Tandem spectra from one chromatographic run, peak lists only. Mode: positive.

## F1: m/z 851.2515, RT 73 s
msms <- data.frame(peak_mz = c(137.0236, 152.0588, 163.0563, 211.0576, 231.1386, 235.0922, 263.0573, 270.1115, 299.1376, 325.1170, 343.1104, 344.0881, 347.0952, 348.0903, 369.1085, 371.1341, 423.0913, 424.1003, 425.1174, 441.0887, 509.1519, 527.1528, 528.2245, 559.1232, 573.0883, 612.1895, 665.2925, 671.0650, 671.2003, 672.1859, 677.2716, 689.2101, 690.2073, 847.7379, 849.2288, 851.2629),
  int = c(12, 14, 10, 10, 17, 12, 10, 10, 10, 10, 10, 11, 11, 13, 12, 11, 13, 14, 10, 10, 20, 14, 14, 10, 11, 11, 11, 10, 28, 14, 10, 28, 15, 11, 22, 100))

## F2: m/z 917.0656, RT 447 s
msms <- data.frame(peak_mz = c(226.0796, 242.0517, 270.0031, 344.1134, 353.9896, 365.0848, 371.4595, 378.1286, 453.9373, 556.8468, 581.9456, 596.0599, 609.0360, 659.0635, 688.0351, 704.1183, 717.9711, 744.0425, 774.1023, 774.3182, 775.0828, 789.9769, 835.5876, 865.4274, 874.0383, 877.5548, 892.1132, 893.0051, 899.1060, 915.1660, 917.0661),
  int = c(80, 69, 69, 80, 80, 82, 82, 75, 67, 93, 69, 73, 71, 75, 65, 51, 65, 69, 67, 64, 65, 100, 67, 69, 69, 80, 67, 64, 89, 65, 58))

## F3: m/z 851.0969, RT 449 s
msms <- data.frame(peak_mz = c(240.0648, 268.0283, 291.0242, 292.0351, 293.0390, 294.0458, 361.1519, 509.0609, 511.0708, 545.0847, 555.0650, 557.0925, 559.0649, 573.0766, 574.0808, 583.0624, 601.0742, 602.0806, 603.0919, 604.0820, 605.1113, 619.0905, 620.0844, 664.6041, 671.0784, 672.0956, 681.0262, 699.0733, 700.0767, 701.0886, 702.0936, 717.0889, 718.0884, 719.0950, 720.0848, 735.0831),
  int = c(5, 7, 7, 8, 6, 5, 5, 6, 6, 6, 16, 8, 5, 40, 12, 10, 100, 32, 9, 9, 9, 21, 10, 5, 6, 6, 5, 79, 40, 16, 7, 36, 28, 8, 8, 5))

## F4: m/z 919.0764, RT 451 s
msms <- data.frame(peak_mz = c(134.0296, 163.0406, 200.0771, 257.2166, 387.9844, 564.5424, 565.9668, 588.0009, 595.0878, 627.1157, 628.0281, 632.5403, 659.0663, 677.9894, 678.9752, 694.0304, 701.0744, 702.0871, 719.1228, 729.4017, 731.0422, 737.6331, 769.9871, 777.1226, 777.2224, 789.9697, 791.0052, 792.9600, 867.3776, 881.3670, 889.6292, 893.1351, 917.0452),
  int = c(64, 64, 80, 71, 57, 69, 75, 80, 62, 69, 64, 64, 61, 44, 67, 62, 87, 56, 71, 92, 59, 67, 75, 62, 59, 100, 66, 59, 57, 57, 57, 61, 59))

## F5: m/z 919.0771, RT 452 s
msms <- data.frame(peak_mz = c(147.0702, 163.0306, 212.9205, 213.1064, 276.2462, 321.9257, 433.0572, 454.9563, 505.0472, 518.0568, 523.0747, 569.0966, 606.1511, 657.9500, 679.0016, 681.0725, 690.0046, 699.0843, 704.1613, 716.2387, 720.1111, 725.7891, 729.1066, 736.1100, 741.0214, 759.9851, 773.0539, 787.5222, 791.7840, 792.3498, 805.0677, 891.0789, 894.1294, 903.0969, 914.9666, 917.0642),
  int = c(65, 61, 59, 52, 56, 64, 59, 47, 84, 53, 59, 49, 47, 52, 67, 55, 68, 47, 59, 76, 51, 60, 61, 51, 55, 64, 45, 49, 53, 48, 71, 53, 63, 48, 53, 100))

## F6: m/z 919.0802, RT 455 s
msms <- data.frame(peak_mz = c(153.9830, 279.7208, 340.1119, 436.6893, 453.9638, 547.0509, 549.1058, 569.8380, 572.9638, 604.8537, 608.1721, 629.0620, 678.9761, 685.0264, 690.0835, 707.0802, 717.0918, 755.7831, 759.0971, 760.1339, 775.0832, 788.1373, 790.0005, 790.9929, 791.9863, 805.1361, 821.0270, 824.0923, 857.2792, 890.0520, 917.0214, 917.0919),
  int = c(65, 58, 73, 77, 56, 53, 65, 58, 68, 61, 86, 65, 61, 58, 85, 74, 70, 65, 56, 94, 82, 53, 100, 45, 73, 58, 55, 59, 59, 56, 55, 44))

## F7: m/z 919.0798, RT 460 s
msms <- data.frame(peak_mz = c(263.0208, 356.0186, 365.1344, 429.0739, 440.9922, 507.9951, 520.9741, 574.0792, 628.0789, 638.0444, 639.9564, 652.4584, 659.0553, 664.5938, 677.9612, 685.0420, 688.0668, 713.0734, 719.0515, 723.9088, 732.0793, 773.1118, 777.1045, 782.1141, 785.1451, 789.9537, 790.0091, 805.0853, 862.0937, 863.0991, 864.8542, 902.1886, 905.0126, 907.3552, 915.0395),
  int = c(41, 39, 44, 37, 37, 36, 58, 43, 36, 44, 36, 42, 35, 45, 61, 51, 36, 36, 53, 43, 49, 47, 34, 41, 36, 100, 67, 40, 43, 43, 36, 47, 38, 63, 37))

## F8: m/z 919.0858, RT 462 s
msms <- data.frame(peak_mz = c(193.1203, 247.9210, 270.0654, 295.0412, 359.0972, 417.2417, 458.9816, 564.1697, 605.1155, 606.0862, 628.9322, 639.0856, 657.4610, 657.9626, 659.0830, 662.0615, 663.0195, 677.9756, 679.0021, 682.1279, 682.6842, 683.5998, 685.0056, 687.1169, 709.0027, 716.0156, 723.1379, 728.9460, 748.0822, 775.1053, 778.1116, 791.0063, 791.0735, 850.1089, 875.0983, 917.0741),
  int = c(58, 60, 61, 72, 56, 54, 67, 51, 46, 56, 49, 50, 60, 57, 39, 51, 49, 40, 49, 56, 72, 79, 51, 51, 57, 50, 57, 53, 49, 54, 53, 57, 61, 53, 51, 100))

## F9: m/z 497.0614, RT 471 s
msms <- data.frame(peak_mz = c(157.0085, 197.9267, 213.1329, 243.1339, 253.1253, 255.1306, 269.2452, 275.0041, 294.0504, 296.0610, 306.1316, 317.0471, 325.0137, 347.0664, 353.0544, 361.1332, 363.0444, 369.0252, 372.0125, 382.0490, 397.0297, 398.0467, 404.0054, 413.1741, 413.8824, 435.5257, 436.0160, 442.0003, 456.0699, 480.1442, 488.0573, 489.7429, 491.4622, 494.1840, 495.0541, 495.1574),
  int = c(40, 46, 38, 44, 45, 60, 51, 39, 37, 41, 46, 45, 43, 45, 38, 43, 42, 44, 42, 94, 48, 40, 41, 40, 42, 51, 58, 54, 38, 41, 38, 53, 38, 39, 100, 65))

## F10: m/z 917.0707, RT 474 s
msms <- data.frame(peak_mz = c(113.9173, 269.0816, 373.0992, 393.0782, 448.2734, 454.9351, 527.1201, 540.0991, 541.6915, 570.2700, 586.0964, 592.0479, 612.0948, 615.4232, 660.0038, 677.9491, 680.1326, 692.0712, 715.0939, 729.0797, 735.1058, 736.1045, 747.1183, 775.0908, 781.0618, 784.1242, 787.1088, 789.9912, 791.0560, 811.6546, 853.9949, 884.0581),
  int = c(59, 67, 66, 55, 84, 55, 73, 67, 100, 55, 83, 55, 81, 55, 66, 58, 58, 59, 58, 55, 55, 72, 58, 38, 62, 66, 67, 98, 56, 72, 97, 70))

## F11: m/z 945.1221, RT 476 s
msms <- data.frame(peak_mz = c(145.0206, 441.4725, 587.0932, 588.0976, 603.0941, 604.0949, 605.1052, 606.1092, 607.1096, 623.1216, 631.0700, 632.0988, 633.1052, 634.0982, 650.1032, 677.0889, 679.1075, 680.1100, 690.0356, 703.0983, 704.1116, 720.1320, 737.1086, 740.1545, 749.1095, 763.0892, 765.0952, 766.1115, 767.1208, 768.1133, 783.1132, 785.1304, 789.6569, 811.1147, 904.0280, 927.1362),
  int = c(6, 7, 9, 10, 12, 8, 100, 37, 7, 8, 10, 10, 17, 6, 7, 7, 14, 6, 6, 13, 7, 6, 11, 6, 8, 6, 11, 10, 19, 7, 9, 7, 6, 12, 8, 8))

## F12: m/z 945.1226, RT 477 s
msms <- data.frame(peak_mz = c(224.0610, 523.0533, 528.0709, 559.1058, 588.0853, 591.1103, 603.0928, 604.0844, 604.1728, 605.1068, 605.2349, 606.1066, 607.1105, 631.0773, 632.1951, 633.0954, 634.1028, 651.1038, 652.1131, 677.0941, 679.1146, 703.1071, 704.1054, 719.1157, 722.1306, 730.0687, 739.1477, 747.0769, 748.0650, 765.1012, 765.1652, 781.1104, 783.1191, 784.1245, 793.1076, 942.1489),
  int = c(6, 7, 5, 7, 6, 5, 9, 7, 6, 100, 5, 42, 14, 7, 6, 25, 6, 7, 12, 5, 16, 6, 7, 7, 8, 6, 5, 7, 6, 6, 5, 6, 7, 7, 6, 6))

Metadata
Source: Peltigera hymenina (lichen)
Acquired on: maXis
Study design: Surface scrapes from 110 spots of a single Peltigera lichen piece were extracted and analysed by LC-MS/MS to map small molecules and assign them to the microbial producers. The runs are spatial samples of one specimen, with no treatment groups.
Extract: 50:50 acetonitrile/water
Method: UHPLC C18, Maxis Q-TOF, positive ESI
Material: lichen surface scrape
Study: Peltigera sp Lichen Average Surface Scrape
